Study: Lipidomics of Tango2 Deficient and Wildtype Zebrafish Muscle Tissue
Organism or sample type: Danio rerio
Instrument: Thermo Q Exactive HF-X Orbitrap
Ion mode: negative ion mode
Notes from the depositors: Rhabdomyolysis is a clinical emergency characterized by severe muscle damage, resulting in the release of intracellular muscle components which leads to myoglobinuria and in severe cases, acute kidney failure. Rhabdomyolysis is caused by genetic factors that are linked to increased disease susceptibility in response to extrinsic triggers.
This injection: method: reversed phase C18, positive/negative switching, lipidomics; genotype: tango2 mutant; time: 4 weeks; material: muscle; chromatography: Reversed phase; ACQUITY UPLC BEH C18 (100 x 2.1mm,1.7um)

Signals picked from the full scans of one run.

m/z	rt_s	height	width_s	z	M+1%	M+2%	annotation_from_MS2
513.2906	74	9.2e5	7	-	-	-
523.2772	74	9.1e5	10	-	-	-
357.1930	74	8.0e5	15	-	-	-
449.2407	74	7.8e5	14	-	-	-
563.3094	74	7.5e5	12	-	-	-
242.1767	76	1.4e7	10	1	15	-
515.3064	76	4.0e6	6	1	29	12
447.1357	76	1.6e6	6	-	-	-
431.2299	76	1.2e6	15	1	28	-
259.1194	76	8.7e5	15	-	-	-
489.2720	76	8.7e5	10	-	-	-
579.3045	76	8.7e5	12	1	33	-
273.1351	76	8.4e5	15	-	-	-
257.1401	76	7.9e5	12	-	-	-
269.1225	77	2.8e6	15	1	14	16
225.1499	77	1.4e6	12	-	-	-
283.1380	78	1.2e6	21	-	-	-
299.1871	78	1.0e6	13	-	-	-
241.1449	78	7.6e5	11	-	-	-
269.1766	81	9.0e5	17	-	-	-
459.2321	84	2.2e6	8	1	31	-
209.1548	88	1.8e6	14	1	19	-
243.1607	88	1.3e6	14	-	-	-
218.9071	96	9.2e5	26	-	-	-
255.1968	96	7.5e5	23	-	-	-
431.1850	100	1.6e6	17	1	26	-
863.5245	100	1.1e6	26	-	-	-
510.0457	101	2.4e6	15	1	24	73
546.0225	101	9.2e5	13	-	-	-
548.0195	101	8.5e5	15	1	33	-
218.9106	106	1.2e6	27	-	-	-
265.1486	109	1.1e7	12	1	12	-
297.1537	109	6.9e6	30	1	17	-
312.1729	109	3.6e6	29	-	-	-
481.2032	110	3.5e6	16	1	35	-
478.2010	114	1.6e6	12	1	27	-
325.1851	121	3.2e7	46	1	21	5
309.1749	123	1.9e6	32	1	22	-
862.6314	123	7.8e5	9	1	36	-
311.1695	124	1.8e7	29	-	-	-
313.1647	126	9.5e5	27	-	-	-
562.3164	126	9.2e5	19	1	32	-
421.2274	126	7.4e5	13	-	-	-
218.9149	129	8.0e5	13	-	-	-
353.2011	130	1.1e6	33	1	24	-
397.2274	134	7.8e5	14	-	-	-
552.3111	137	9.9e5	17	1	41	-
612.3322	139	1.9e6	19	1	37	-
293.1800	146	3.9e6	26	1	14	-
524.2794	146	1.1e6	17	1	28	-	LPE 22:6, C27H44NO7P [M-H]-
564.3323	152	1.0e6	19	1	37	-	LPC 18:2, C26H50NO7P [M+HCOO]-
504.3107	152	9.5e5	13	1	33	-	C25H47NO7P-
862.6337	157	7.7e5	12	-	-	-
863.5324	162	1.1e6	14	-	-	-
339.2006	169	8.8e6	34	1	22	5
218.9128	169	1.1e6	39	-	-	-
337.2062	169	7.9e5	11	-	-	-
626.0510	170	7.4e5	9	1	34	86
735.2997	172	1.1e6	10	1	53	-
476.1200	183	8.9e5	17	-	-	-
634.1261	185	2.2e6	11	1	29	76
473.2837	186	3.5e7	10	1	32	5
644.1190	187	8.2e5	19	1	37	-
608.1420	189	1.7e6	21	1	35	65
339.2912	189	1.0e6	11	1	29	-
646.1162	189	9.2e5	10	-	-	-
863.5452	190	9.4e5	14	-	-	-
862.6293	194	9.0e5	14	1	33	-
506.3263	198	8.5e5	12	-	-	-
566.3479	198	7.4e5	12	1	40	-
526.1360	202	9.8e5	19	1	41	58
480.3107	202	8.4e5	22	1	35	-
540.3323	202	7.6e5	22	1	37	-
863.5093	205	9.1e5	17	1	41	-
681.2983	206	7.9e6	25	1	38	9
671.2696	206	4.7e6	23	1	34	32
218.9168	206	9.6e5	26	-	-	-
321.2112	208	9.2e5	12	1	22	-
513.3702	210	1.7e7	19	1	27	5
573.3919	210	1.5e7	21	1	31	6
512.3640	210	1.3e6	18	-	-	-
862.6110	210	1.1e6	13	-	-	-
572.3853	210	9.3e5	18	-	-	-
288.2933	212	3.2e6	22	1	24	-
1013.7336	212	8.1e5	8	1	73	-
502.1362	220	7.5e5	14	-	-	-
485.3390	222	3.7e7	18	1	24	5
484.3326	222	2.3e6	17	-	-	-
862.6297	222	9.6e5	27	1	29	-
863.5318	225	1.1e6	16	1	35	-
862.6075	238	1.1e6	19	-	-	-
438.0600	242	1.5e6	16	1	21	102
219.8456	249	2.6e6	84	-	-	-
488.0755	258	1.3e6	15	1	29	81
619.2977	261	9.5e5	13	-	-	-
381.3384	268	8.5e5	19	-	-	-
863.5259	277	1.1e6	47	-	-	-
635.2928	295	2.0e6	17	1	42	-
442.0719	296	8.5e5	13	1	22	29
440.0753	296	7.7e5	13	-	-	-
480.3105	298	9.5e5	15	1	34	-
487.1965	303	4.9e6	17	1	26	67
414.1663	303	3.2e6	17	1	23	69
523.1721	303	2.8e6	15	1	21	88
527.1657	303	9.2e5	15	1	27	-
201.8019	307	8.2e5	43	-	-	-
862.6243	313	9.0e5	10	-	-	-
862.6321	327	7.4e5	13	-	-	-
255.8227	335	1.6e6	134	-	-	-
218.9104	348	9.0e5	22	-	-	-
423.3855	355	2.1e6	13	1	27	-
416.0757	357	8.4e6	14	1	19	99
355.1592	357	3.4e6	13	1	22	-
309.1746	357	8.5e5	17	-	-	-
401.1239	357	7.4e5	13	-	-	-
255.2334	357	7.4e5	13	-	-	-
420.0694	358	2.6e6	16	1	23	9
745.6123	358	1.9e6	13	1	55	17
473.2838	358	9.1e5	20	-	-	-
426.1045	358	8.6e5	12	-	-	-
725.6442	358	7.6e5	12	1	57	-
442.0912	365	2.2e6	11	1	25	101
669.4599	374	8.8e5	19	1	38	-
465.3054	375	3.1e6	16	1	31	-
769.5326	378	1.2e6	10	1	48	-
863.5264	378	1.1e6	16	1	36	-
795.5474	384	1.8e6	7	1	52	-
863.5498	394	8.4e5	33	-	-	-
862.6124	407	1.1e6	33	1	39	-
221.8427	414	1.9e6	133	-	-	-
863.5308	422	1.1e6	33	-	-	-
493.3368	423	8.9e5	10	1	41	-
865.5052	440	5.4e6	5	1	59	19
465.4325	440	2.1e6	14	1	35	-
797.5643	440	1.3e6	8	1	65	-
218.9077	440	1.1e6	55	-	-	-
492.1103	440	9.7e5	15	1	25	-
444.1070	441	1.3e7	13	1	20	93
448.1006	441	3.8e6	13	1	22	10
697.4924	441	1.9e6	10	1	45	-
473.2840	441	1.6e6	11	1	30	-
201.8020	441	1.0e6	31	-	-	-
383.1908	443	4.5e6	8	1	27	-
429.1555	443	2.9e6	8	1	26	41
423.1571	443	1.5e6	10	1	26	81
461.1458	443	1.2e6	7	-	-	-
353.2013	443	1.2e6	10	-	-	-
402.1644	443	7.6e5	8	-	-	-
337.2062	443	7.4e5	10	-	-	-
265.1486	444	6.6e6	11	1	12	6
283.2651	444	4.0e6	8	1	20	-
293.1801	444	2.4e6	11	1	15	-
426.1563	444	2.2e6	8	-	-	-
427.1548	444	1.8e6	10	-	-	-
735.5845	444	1.7e6	10	1	47	35
309.1750	444	1.5e6	10	1	16	85
428.1565	444	1.3e6	7	-	-	-
494.1068	444	9.8e5	17	1	27	53
442.1115	444	8.7e5	13	-	-	-
458.1461	444	7.5e5	7	-	-	-
325.1852	446	1.8e6	13	1	21	-
495.4434	446	1.8e6	8	1	31	-
339.2007	446	1.1e6	13	-	-	-
535.4746	446	9.1e5	11	1	33	-
820.5172	446	8.3e5	10	1	45	-
862.5953	456	9.4e5	11	-	-	-
257.8197	463	1.5e6	90	-	-	-
846.5333	469	1.3e6	10	1	54	-
822.5322	479	4.1e6	10	1	55	17
762.5101	479	2.2e6	10	1	43	-
867.5214	479	8.2e5	10	1	49	-
896.5480	480	4.5e6	10	1	53	16
836.5257	480	1.6e6	10	1	57	-
862.6215	484	9.4e5	8	1	32	-
872.5469	493	3.6e6	11	1	57	18
812.5267	494	1.9e6	11	1	46	-
862.5861	494	8.7e5	8	1	55	-
808.4946	495	4.6e6	10	1	56	15
905.5219	495	1.1e6	10	1	61	-
446.3774	495	9.8e5	8	-	-	-
628.4640	498	8.2e5	10	1	43	-
879.5036	499	4.0e6	41	-	-	-
862.6303	501	8.3e5	22	-	-	-
900.4828	501	7.5e5	37	-	-	-
922.5633	504	2.2e7	8	1	58	19
862.5423	504	7.8e6	8	1	66	18
878.5002	504	7.2e6	43	-	-	-
912.5335	504	1.4e6	8	1	49	41
784.4946	508	1.9e6	11	1	52	-	C45H72NO8P [M-H]-
898.5639	508	1.4e6	8	-	-	-
507.4795	509	1.5e6	11	1	38	-
848.5480	512	5.8e6	8	1	51	17	C46H78NO8P [M+HCOO]-
788.5261	512	2.9e6	10	1	57	15	C45H76NO8P [M-H]-
798.5324	512	1.1e6	11	1	46	-
855.5055	516	1.8e6	10	1	55	-	PI 36:5, C45H77O13P [M-H]-
834.5111	517	9.1e7	8	1	54	17	PE 44:12, C49H74NO8P [M-H]-
902.4979	517	3.8e6	8	1	59	22
886.5238	517	2.2e6	10	1	66	30
1670.0269	517	2.0e6	7	1	117	57
892.4699	517	1.9e6	8	1	57	36
1021.4453	517	1.9e6	8	1	68	-
919.4892	517	1.4e6	8	-	-	-
876.4957	517	9.7e5	8	1	54	-
1692.0069	517	9.0e5	5	1	123	-
762.5090	517	8.7e5	12	1	48	-
881.5210	519	3.9e6	12	1	38	13
822.5343	519	1.4e6	10	1	71	-
979.4360	519	9.5e5	9	1	91	-
218.9076	519	7.9e5	14	-	-	-
838.5443	520	1.5e6	7	1	48	-
537.4905	520	1.5e6	8	1	31	-	C34H65O4-
898.5636	521	3.7e6	10	1	59	22
764.5258	521	3.0e6	8	1	47	13
824.5478	523	6.4e6	8	1	49	15	C44H78NO8P [M+HCOO]-
924.5789	523	1.7e6	8	1	58	-
857.5211	524	2.1e6	11	1	48	14	PI 36:4, C45H79O13P [M-H]-
760.4950	527	2.3e6	10	1	53	-
864.5342	533	1.5e6	12	1	46	40
874.5630	534	2.2e7	8	1	55	19
814.5423	534	1.0e7	8	1	59	15	C47H78NO8P [M-H]-
810.5106	534	5.6e6	7	1	57	14	PE 42:10, C47H74NO8P [M-H]-
862.6118	534	1.0e6	12	-	-	-
891.5530	534	9.4e5	8	1	66	-
659.5154	535	4.6e6	8	1	37	10
719.5364	535	3.4e6	8	1	36	10	SM 32:1;O2, C37H75N2O6P [M+HCOO]-
593.1239	535	3.1e6	8	1	61	34
836.5242	537	5.8e6	8	1	58	17
798.5320	537	3.2e6	8	1	44	-
738.5104	537	1.5e6	10	1	52	-	C41H74NO8P [M-H]-
850.5641	537	1.3e6	11	1	57	-
686.5234	537	8.0e5	8	1	40	-
736.4932	537	7.9e5	8	-	-	-
881.5209	538	6.2e6	9	1	51	17	PI 38:6, C47H79O13P [M-H]-
950.5943	539	1.5e6	8	1	73	-
907.5374	541	7.4e6	9	1	44	15	PI 40:7, C49H81O13P [M-H]-
880.5118	541	1.8e6	78	-	-	-
1151.7089	542	1.2e6	8	1	78	31
849.5525	542	9.0e5	8	-	-	-
924.5789	543	9.5e6	7	1	55	19
864.5557	543	3.0e6	8	1	61	27
746.6108	545	9.0e5	46	-	-	-
869.5221	545	7.7e5	8	1	44	-
900.5783	546	1.6e6	10	1	64	19
719.5893	546	1.5e6	12	-	-	-
840.5611	546	7.8e5	8	1	40	-
774.5324	547	2.3e6	8	1	42	48
714.5104	547	1.2e6	8	1	37	-
786.5105	549	2.0e7	8	1	50	15
836.5504	549	2.9e6	6	1	41	-
854.5003	549	1.0e6	8	1	52	-
736.4934	552	7.5e5	9	1	55	-
857.5215	553	5.7e6	7	1	52	-
876.5778	553	1.4e6	9	-	-	-
808.5537	553	1.3e6	7	1	54	-
862.5459	554	2.6e6	5	-	-	-
918.5923	554	1.4e6	7	1	66	-
824.5477	556	2.6e7	8	1	49	-
764.5261	556	1.2e7	8	1	51	-
883.5370	556	1.1e7	8	1	57	17	PI 38:5, C47H81O13P [M-H]-
814.5170	556	1.1e6	7	1	68	-
836.5260	557	1.8e7	7	1	54	16	PE 44:11, C49H76NO8P [M-H]-
850.5636	557	1.0e7	11	1	54	-	PC 38:6, C46H80NO8P [M+HCOO]-
790.5430	557	4.8e6	11	1	49	13
841.5372	557	1.1e6	11	1	61	-
904.5128	557	8.5e5	7	1	53	-
729.6177	558	2.9e6	13	1	46	-
862.5659	558	1.1e6	8	-	-	-
930.5907	558	8.4e5	7	1	67	-
812.5263	560	2.7e6	9	1	54	-
826.5633	562	2.6e7	11	1	49	-
766.5421	562	1.3e7	11	1	49	11
833.5211	562	1.7e6	8	1	56	20	PI 34:2, C43H79O13P [M-H]-
816.5332	562	1.3e6	9	-	-	-
926.5972	562	9.9e5	8	1	55	-
705.5576	564	3.4e6	8	1	44	16
817.5366	564	1.2e6	8	1	70	28
748.4956	564	8.6e5	8	1	49	-
800.5476	565	1.5e7	8	1	50	15	PC 34:3, C42H78NO8P [M+HCOO]-
740.5259	565	7.7e6	8	1	43	14
859.5376	565	4.3e6	8	1	51	18	PI 36:3, C45H81O13P [M-H]-
765.5792	565	2.8e6	8	1	47	-
895.5376	565	1.9e6	8	-	-	-	PI 39:6, C48H81O13P [M-H]-
673.5306	565	9.1e5	7	-	-	-
843.5541	565	8.3e5	11	1	56	-
952.6106	568	7.5e5	7	-	-	-
883.5369	570	2.0e7	8	1	53	17	PI 38:5, C47H81O13P [M-H]-
736.4945	570	6.3e6	8	1	43	-	PE 36:5, C41H72NO8P [M-H]-
762.5095	570	6.1e6	11	1	50	-	PE 38:6, C43H74NO8P [M-H]-
383.3542	570	1.2e6	11	1	35	-
732.5657	572	1.6e6	8	1	53	-
473.2835	572	1.2e6	27	-	-	-
944.6062	573	6.4e6	7	1	63	21
549.5270	573	3.6e6	8	1	38	10
771.5195	573	1.5e6	7	1	38	43
866.5946	573	1.3e6	9	1	46	-
747.4991	573	9.2e5	8	-	-	-
806.5738	573	7.5e5	7	1	53	-
884.5839	574	2.4e6	7	1	51	-
838.5443	574	1.8e6	8	1	49	-	C49H78NO8P [M-H]-
770.5149	574	1.5e6	8	-	-	-
863.5307	574	1.2e6	23	1	32	-
619.5687	574	8.5e5	9	1	58	-
850.5634	576	1.2e8	9	1	52	17
790.5419	576	5.7e7	8	1	47	14
1656.1261	576	4.8e6	7	1	102	55
788.5509	576	2.2e6	8	1	48	-
218.9016	576	1.4e6	26	-	-	-
896.5514	576	1.0e6	9	1	70	-
728.5260	576	9.2e5	9	-	-	-
828.5654	577	7.4e7	8	1	48	13
876.5786	577	3.4e7	11	1	52	18
816.5579	577	1.4e7	11	1	51	14
867.5526	577	3.0e6	11	1	62	22
1634.1294	577	2.8e6	7	1	90	56
1682.1431	577	2.4e6	7	1	104	52
918.5509	577	2.4e6	9	1	59	16
1646.1032	577	9.9e5	8	1	88	90
834.5706	577	9.5e5	8	1	63	-
1673.1201	577	9.4e5	7	1	89	53
1037.4981	577	9.0e5	11	-	-	-
1725.1236	577	8.3e5	7	-	-	-
964.5429	577	7.9e5	9	1	63	-
840.5338	578	4.6e6	11	1	47	39
738.5101	578	3.7e6	11	1	50	-	PE 36:4, C41H74NO8P [M-H]-
871.5372	580	3.5e6	7	1	54	16	PI 37:4, C46H81O13P [M-H]-
579.5375	580	1.8e6	8	1	44	-
866.5493	580	1.5e6	12	-	-	-
712.4945	580	1.3e6	8	1	55	-	PE 34:3, C39H72NO8P [M-H]-
893.5695	580	1.3e6	12	-	-	-
926.5954	580	1.1e6	7	1	60	51
735.5837	580	8.4e5	13	1	60	-
546.1908	581	3.9e6	7	1	34	95
864.5585	581	1.2e6	8	1	53	-
257.8195	581	1.2e6	7	-	-	-
550.1845	581	1.1e6	5	-	-	-
255.8225	582	1.2e6	8	-	-	-
219.8455	582	1.1e6	13	-	-	-
902.5949	584	2.0e6	8	1	52	-
814.5649	584	1.9e6	9	1	54	-
838.5634	584	1.8e6	8	1	46	-
798.5073	584	1.5e6	7	-	-	-
901.3907	584	1.4e6	7	1	48	105
825.5247	584	1.1e6	8	-	-	-
842.5736	584	7.6e5	5	-	-	-
740.5488	585	1.2e8	8	1	43	12
739.5432	585	7.5e6	8	-	-	-
808.5373	585	2.9e6	7	1	54	-
856.5531	585	2.9e6	8	1	47	-
1482.1025	585	2.8e6	5	1	66	-
835.4725	585	2.4e6	7	1	55	-
1504.0760	585	1.5e6	7	1	96	-
840.4744	585	1.3e6	8	-	-	-
865.4139	585	1.2e6	8	1	49	94
839.4683	585	9.3e5	7	-	-	-
702.5112	588	8.9e5	8	1	59	-
750.5318	589	1.3e7	7	1	40	13	PC 30:0, C38H76NO8P [M+HCOO]-
690.5100	589	6.7e6	7	1	41	11
830.4991	589	3.3e6	8	1	45	-
1526.0312	589	1.8e6	5	1	76	40
810.5688	589	1.8e6	7	1	53	-
814.5239	589	1.7e6	7	-	-	-
856.5130	589	1.4e6	9	1	46	-
563.5424	589	1.3e6	8	-	-	-
920.6055	589	1.3e6	7	1	50	-
762.5102	591	9.5e7	8	1	49	13	PE 38:6, C43H74NO8P [M-H]-
788.5258	591	3.5e7	8	1	52	-	PE 40:7, C45H76NO8P [M-H]-
909.5528	591	3.2e7	8	1	53	17	PI 40:6, C49H83O13P [M-H]-
949.4433	591	1.5e6	8	1	60	-
1552.0437	591	1.3e6	5	1	103	-
1494.0572	591	1.3e6	5	1	86	-
820.4695	591	1.1e6	8	-	-	-
847.4878	591	9.7e5	7	1	60	-
1545.0760	592	1.3e6	5	-	-	-
838.5401	592	1.2e6	7	1	66	-
1570.0869	592	1.2e6	5	-	-	-
843.5532	592	8.3e5	5	-	-	-
745.6124	592	8.0e5	55	-	-	-
826.5632	593	1.9e7	7	1	52	-
776.5475	593	1.4e7	9	1	41	13
852.5787	593	1.1e7	8	1	57	17	PC 38:5, C46H82NO8P [M+HCOO]-
766.5427	593	9.1e6	7	1	45	-
716.5259	593	7.3e6	9	1	51	9
1027.8690	593	7.2e6	13	1	61	27
792.5581	593	4.6e6	8	1	42	15
1017.8404	593	3.0e6	15	-	-	-
1007.9007	593	2.4e6	12	1	59	-
1465.0807	593	1.2e6	5	1	108	-
1141.8472	593	8.2e5	11	1	89	-
687.5466	594	3.1e7	8	1	42	11
747.5683	594	2.6e7	8	1	45	11
864.5788	594	9.6e6	15	1	65	17
1044.8590	594	1.6e6	15	1	82	-
737.5406	594	1.2e6	7	-	-	-
862.6116	594	1.1e6	15	1	34	-
1500.1503	594	8.0e5	5	1	79	-
720.4998	596	4.8e6	8	1	52	-
714.5550	596	4.2e6	8	1	36	13
746.5157	596	1.5e6	11	-	-	-
1485.2091	596	1.1e6	5	1	114	-
764.5591	596	9.4e5	5	1	49	-
